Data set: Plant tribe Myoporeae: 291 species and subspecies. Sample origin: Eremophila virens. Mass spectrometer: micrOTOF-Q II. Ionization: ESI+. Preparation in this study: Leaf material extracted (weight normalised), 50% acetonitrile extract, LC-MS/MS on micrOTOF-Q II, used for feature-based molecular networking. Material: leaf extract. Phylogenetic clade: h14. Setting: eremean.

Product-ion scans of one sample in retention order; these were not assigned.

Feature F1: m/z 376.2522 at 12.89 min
[208.1389,7]; [209.1271,37]; [218.1275,10]; [275.1880,12]; [292.1989,74]; [293.1912,44]; [294.1888,17]; [302.1880,100]; [303.1842,16]; [358.2457,18]

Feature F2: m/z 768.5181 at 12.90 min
[376.1281,3]; [376.2598,100]; [377.2588,20]; [377.3770,4]; [393.2877,70]; [394.2914,22]

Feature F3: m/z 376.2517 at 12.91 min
[208.1427,14]; [209.1303,34]; [210.1217,8]; [218.1282,14]; [275.1738,12]; [292.2018,50]; [293.1889,73]; [302.1822,100]; [303.1870,26]; [358.2531,17]

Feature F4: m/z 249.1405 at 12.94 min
[91.0555,17]; [107.0854,21]; [135.0806,67]; [137.0584,100]; [151.0737,23]; [161.0934,18]; [163.0756,60]; [175.0751,36]; [177.0943,16]; [189.0865,23]

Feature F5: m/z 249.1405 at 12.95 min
[71.0486,28]; [107.0838,30]; [135.0802,74]; [136.0864,19]; [137.0602,100]; [151.0752,23]; [163.0742,77]; [175.0765,54]; [177.0909,35]; [189.0903,25]

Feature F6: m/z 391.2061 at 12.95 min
[199.1100,5]; [213.1243,12]; [269.1936,14]; [270.1939,6]; [313.1800,29]; [314.1841,7]; [331.1899,13]; [373.2047,6]; [376.2603,100]; [377.2604,9]

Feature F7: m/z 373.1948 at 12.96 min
[173.0935,18]; [185.0949,26]; [199.1103,52]; [213.1274,100]; [215.1443,20]; [227.1398,36]; [269.1909,65]; [313.1811,62]; [314.1827,23]; [331.1895,38]

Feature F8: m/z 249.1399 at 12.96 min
[91.0539,20]; [107.0848,30]; [135.0805,80]; [137.0590,100]; [161.0948,17]; [163.0752,71]; [164.0830,17]; [175.0770,39]; [177.0921,31]; [189.0891,23]

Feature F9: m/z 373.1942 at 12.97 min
[159.0774,16]; [171.0797,27]; [185.1016,18]; [199.1139,47]; [213.1283,100]; [227.1437,31]; [269.1881,83]; [313.1802,86]; [314.1883,18]; [331.1927,54]

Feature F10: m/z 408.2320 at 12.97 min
[213.1290,20]; [269.1887,39]; [271.1282,13]; [313.1810,100]; [314.1870,28]; [331.1894,47]; [373.2037,51]; [374.2048,17]; [391.2098,52]; [392.2115,18]

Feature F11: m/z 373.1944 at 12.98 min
[171.0821,24]; [185.0965,19]; [199.1094,39]; [213.1268,100]; [227.1455,26]; [257.1202,15]; [269.1890,61]; [313.1802,81]; [314.1852,16]; [331.1920,44]

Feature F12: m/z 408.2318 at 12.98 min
[213.1295,17]; [269.1907,58]; [270.1934,16]; [313.1803,100]; [314.1835,27]; [331.1902,43]; [373.2003,70]; [374.2036,16]; [391.2154,55]; [392.2242,13]

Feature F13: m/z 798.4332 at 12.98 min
[373.1991,86]; [374.2099,15]; [374.2710,5]; [375.2295,4]; [391.2128,100]; [391.3689,3]; [392.2151,23]; [393.2149,4]; [408.2423,24]; [409.2361,10]

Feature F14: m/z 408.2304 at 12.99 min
[213.1290,14]; [257.1195,13]; [269.1912,59]; [270.1933,15]; [313.1784,100]; [314.1862,24]; [331.1906,27]; [373.2012,59]; [374.2074,14]; [391.2099,52]

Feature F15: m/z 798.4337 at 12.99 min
[373.2031,69]; [374.2065,20]; [391.2106,100]; [391.3764,7]; [392.2141,30]; [393.2180,3]; [408.2423,16]; [409.2426,3]

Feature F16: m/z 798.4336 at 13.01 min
[373.1998,65]; [374.2103,27]; [391.2134,100]; [392.2123,26]; [408.2350,13]; [409.2321,5]

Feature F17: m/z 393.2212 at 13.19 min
[95.0475,4]; [133.1005,4]; [191.1461,10]; [201.1281,10]; [219.1392,8]; [258.0445,4]; [297.1622,6]; [375.2264,4]; [376.2581,100]; [377.2673,21]

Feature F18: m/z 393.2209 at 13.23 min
[95.0489,56]; [133.1006,21]; [191.1428,57]; [201.1277,48]; [209.1528,21]; [219.1355,44]; [255.1608,20]; [297.1701,46]; [376.2601,100]; [377.2686,27]

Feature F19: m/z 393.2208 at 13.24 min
[95.0492,43]; [119.0835,31]; [133.1023,50]; [175.1472,48]; [191.1427,68]; [201.1288,89]; [209.1518,26]; [219.1395,77]; [297.1695,50]; [376.2602,100]

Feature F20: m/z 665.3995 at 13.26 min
[177.0550,12]; [189.0547,68]; [191.0700,35]; [203.0708,62]; [231.1014,11]; [245.1171,16]; [259.1336,30]; [315.1969,100]; [316.2001,24]; [333.2057,34]

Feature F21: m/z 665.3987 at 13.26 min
[177.0540,12]; [189.0548,55]; [191.0698,31]; [203.0705,58]; [205.0852,12]; [245.1184,11]; [259.1330,23]; [315.1956,100]; [316.1984,21]; [333.2062,31]

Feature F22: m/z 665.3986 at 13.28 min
[177.0559,11]; [189.0552,50]; [191.0701,29]; [203.0706,57]; [205.0861,10]; [245.1181,12]; [259.1339,23]; [315.1956,100]; [316.1993,20]; [333.2072,29]

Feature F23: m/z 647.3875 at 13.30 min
[189.0590,8]; [191.0688,100]; [192.0720,15]; [203.0702,14]; [205.0857,22]; [231.0985,7]; [245.1177,10]; [259.1373,11]; [297.1823,28]; [315.1957,32]

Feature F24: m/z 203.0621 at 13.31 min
[91.0545,32]; [115.0548,68]; [128.0623,28]; [129.0702,66]; [131.0880,42]; [141.0709,54]; [144.0571,100]; [157.0672,41]; [159.0826,28]; [185.0599,44]

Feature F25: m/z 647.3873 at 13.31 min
[177.0615,8]; [191.0703,100]; [192.0696,9]; [205.0834,28]; [231.1001,9]; [245.1204,9]; [297.1833,23]; [299.2002,11]; [315.1939,36]; [611.3846,10]

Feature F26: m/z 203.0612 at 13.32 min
[91.0534,60]; [115.0547,50]; [128.0612,62]; [129.0704,63]; [131.0867,59]; [141.0688,64]; [144.0563,100]; [157.0637,51]; [158.0728,25]; [185.0577,34]

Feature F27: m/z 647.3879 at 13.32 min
[111.1178,10]; [191.0697,100]; [192.0703,16]; [203.0719,13]; [205.0891,24]; [245.1171,14]; [297.1823,20]; [315.1949,32]; [316.2029,13]; [612.3779,11]

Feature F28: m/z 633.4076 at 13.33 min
[159.0770,18]; [227.1424,22]; [283.2061,95]; [284.2089,29]; [473.2722,20]; [559.3414,19]; [597.4017,26]; [598.3969,17]; [615.3987,100]; [616.4058,36]

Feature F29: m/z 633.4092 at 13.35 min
[159.0800,19]; [227.1423,18]; [283.2074,81]; [284.2080,26]; [473.2677,22]; [559.3391,23]; [597.3933,24]; [598.4001,13]; [615.4050,100]; [616.4039,45]

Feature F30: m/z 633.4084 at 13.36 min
[159.0805,18]; [227.1413,22]; [283.2055,86]; [284.2084,26]; [473.2667,17]; [559.3417,18]; [597.3899,21]; [598.4039,10]; [615.4041,100]; [616.4087,41]

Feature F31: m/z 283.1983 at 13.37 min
[159.0791,29]; [173.0957,30]; [185.0957,26]; [199.1142,44]; [201.1265,16]; [213.1278,94]; [215.1427,100]; [216.1493,16]; [227.1448,58]; [241.1547,38]

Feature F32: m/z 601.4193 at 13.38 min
[173.0957,16]; [175.1101,14]; [227.1411,19]; [229.1574,16]; [281.1950,17]; [565.4064,62]; [566.4108,23]; [583.4172,100]; [584.4218,57]; [601.4191,19]

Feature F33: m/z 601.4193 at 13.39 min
[215.1423,15]; [225.1286,12]; [229.1570,13]; [241.1544,11]; [281.1973,13]; [297.2152,14]; [565.4031,50]; [566.4139,18]; [583.4142,100]; [584.4197,47]

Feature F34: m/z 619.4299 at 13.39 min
[213.1284,23]; [227.1452,53]; [245.1549,27]; [283.2054,73]; [301.2108,22]; [565.4025,65]; [566.4043,35]; [583.4162,100]; [584.4163,65]; [601.4268,24]

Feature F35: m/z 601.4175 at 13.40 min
[161.0953,15]; [227.1449,15]; [229.1579,28]; [297.2205,24]; [299.2164,17]; [565.4039,52]; [566.4278,18]; [583.4146,100]; [584.4131,60]; [601.4221,30]

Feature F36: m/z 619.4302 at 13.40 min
[173.0953,17]; [227.1418,37]; [245.1527,27]; [283.2079,64]; [284.2069,16]; [565.4076,44]; [566.4039,26]; [583.4114,100]; [584.4186,44]; [601.4160,22]

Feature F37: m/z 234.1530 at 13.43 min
[121.0658,40]; [137.0607,63]; [149.0615,24]; [151.0755,61]; [161.0961,27]; [163.0751,34]; [163.1113,37]; [164.0840,28]; [177.0917,50]; [191.1058,100]

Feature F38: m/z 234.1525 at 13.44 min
[121.0650,27]; [137.0587,50]; [149.0594,21]; [151.0779,44]; [163.0758,32]; [163.1129,26]; [164.0844,23]; [177.0911,32]; [191.1060,100]; [192.1135,20]

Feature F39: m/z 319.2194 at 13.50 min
[105.0700,12]; [121.0662,26]; [127.1124,13]; [147.0834,19]; [161.0966,100]; [162.0998,16]; [173.0926,40]; [175.1157,34]; [199.1125,11]; [215.1456,36]

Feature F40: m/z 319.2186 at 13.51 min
[121.0630,18]; [127.1105,27]; [145.0670,15]; [147.0783,14]; [161.0974,100]; [171.0805,18]; [173.1008,21]; [175.1104,28]; [199.1141,22]; [215.1403,36]

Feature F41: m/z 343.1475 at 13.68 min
[83.0111,21]; [95.0860,21]; [231.0699,33]; [241.0861,22]; [243.0654,29]; [244.0737,49]; [245.0821,100]; [257.0821,55]; [307.1325,22]; [325.1465,24]

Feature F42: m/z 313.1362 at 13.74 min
[69.0705,26]; [83.0127,22]; [95.0840,26]; [173.0586,31]; [213.0540,21]; [217.0509,100]; [231.0656,37]; [239.0654,21]; [243.0638,29]; [257.0812,31]

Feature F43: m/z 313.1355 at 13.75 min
[69.0694,32]; [95.0866,22]; [159.0436,19]; [173.0596,32]; [213.0518,37]; [217.0482,100]; [227.0740,20]; [231.0642,36]; [243.0619,27]; [257.0794,20]

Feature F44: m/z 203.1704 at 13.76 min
[81.0703,30]; [91.0547,30]; [95.0850,21]; [105.0697,100]; [119.0857,80]; [131.0830,28]; [133.1010,47]; [145.1025,24]; [147.1168,70]; [161.1333,20]

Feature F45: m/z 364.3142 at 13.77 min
[79.0521,15]; [81.0697,28]; [93.0694,27]; [95.0854,16]; [107.1018,13]; [109.1019,11]; [121.1009,12]; [305.2496,100]; [306.2493,34]; [364.3192,23]

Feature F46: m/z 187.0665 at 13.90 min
[91.0521,7]; [115.0511,6]; [128.0622,100]; [129.0677,8]; [141.0706,27]; [143.0884,28]; [145.0595,5]; [155.0656,5]; [169.0720,8]

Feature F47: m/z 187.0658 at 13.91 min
[67.0510,5]; [96.0113,6]; [115.0573,10]; [128.0623,100]; [129.0658,14]; [141.0669,8]; [143.0844,25]; [145.0590,5]; [155.0600,4]; [170.1129,5]

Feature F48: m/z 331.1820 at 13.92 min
[81.0693,10]; [83.0854,14]; [109.1016,100]; [143.0867,10]; [159.0795,18]; [187.0761,15]; [205.0876,20]; [229.0856,10]; [313.1793,22]; [331.1868,12]

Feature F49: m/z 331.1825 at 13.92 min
[67.0539,17]; [81.0691,9]; [109.1008,100]; [110.1049,13]; [159.0790,15]; [187.0760,10]; [205.0839,16]; [229.0876,12]; [243.1038,10]; [313.1795,19]

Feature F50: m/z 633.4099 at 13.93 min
[175.0767,12]; [187.0765,100]; [188.0785,10]; [189.0901,15]; [201.0903,10]; [243.1380,10]; [281.1872,11]; [282.1952,7]; [299.2028,45]; [300.2017,8]

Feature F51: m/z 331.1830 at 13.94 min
[67.0543,12]; [69.0704,8]; [81.0692,10]; [109.1015,100]; [110.1049,9]; [159.0798,10]; [187.0742,16]; [205.0835,23]; [229.0859,11]; [313.1790,17]

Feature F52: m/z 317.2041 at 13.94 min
[131.0832,11]; [143.0851,100]; [144.0850,10]; [145.1024,9]; [157.0986,11]; [169.0622,10]; [175.0732,9]; [187.0762,29]; [189.0873,9]; [201.0859,10]

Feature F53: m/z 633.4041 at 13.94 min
[175.0766,13]; [187.0733,100]; [188.0775,17]; [189.0898,17]; [201.0889,11]; [215.1036,6]; [281.1959,11]; [299.2017,48]; [300.2042,16]; [317.2036,9]

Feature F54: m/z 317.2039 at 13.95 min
[69.0698,11]; [128.0595,19]; [129.0697,10]; [143.0841,100]; [157.0999,20]; [169.0641,13]; [175.0729,19]; [187.0735,55]; [189.0897,17]; [201.0934,10]

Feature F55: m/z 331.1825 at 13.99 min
[67.0540,14]; [109.1005,100]; [110.1044,8]; [159.0792,7]; [187.0744,12]; [205.0854,20]; [229.0871,9]; [231.1008,7]; [243.1004,7]; [313.1791,12]

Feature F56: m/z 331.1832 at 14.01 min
[67.0542,12]; [109.1009,100]; [110.1043,10]; [159.0800,9]; [187.0759,9]; [205.0857,17]; [217.0863,6]; [229.0851,12]; [243.1013,9]; [313.1782,13]

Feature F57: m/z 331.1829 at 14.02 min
[67.0540,14]; [81.0693,7]; [109.1010,100]; [110.1046,7]; [159.0792,8]; [187.0759,9]; [205.0865,17]; [229.0859,13]; [243.0999,9]; [313.1802,12]

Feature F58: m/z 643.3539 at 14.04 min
[205.0954,4]; [221.0845,6]; [281.1502,4]; [282.1510,5]; [311.1660,21]; [313.1792,100]; [314.1871,38]; [329.1770,23]; [330.1808,5]; [331.1978,7]

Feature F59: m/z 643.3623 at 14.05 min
[109.0952,5]; [205.0844,4]; [253.1799,4]; [311.1646,12]; [313.1784,100]; [314.1818,28]; [315.1862,12]; [329.1749,10]; [330.1808,5]; [331.1884,6]

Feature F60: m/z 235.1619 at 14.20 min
[69.0697,16]; [71.0489,17]; [79.0522,15]; [81.0693,18]; [95.0855,26]; [105.0706,14]; [109.0641,12]; [123.0788,20]; [137.0603,93]; [151.0737,100]
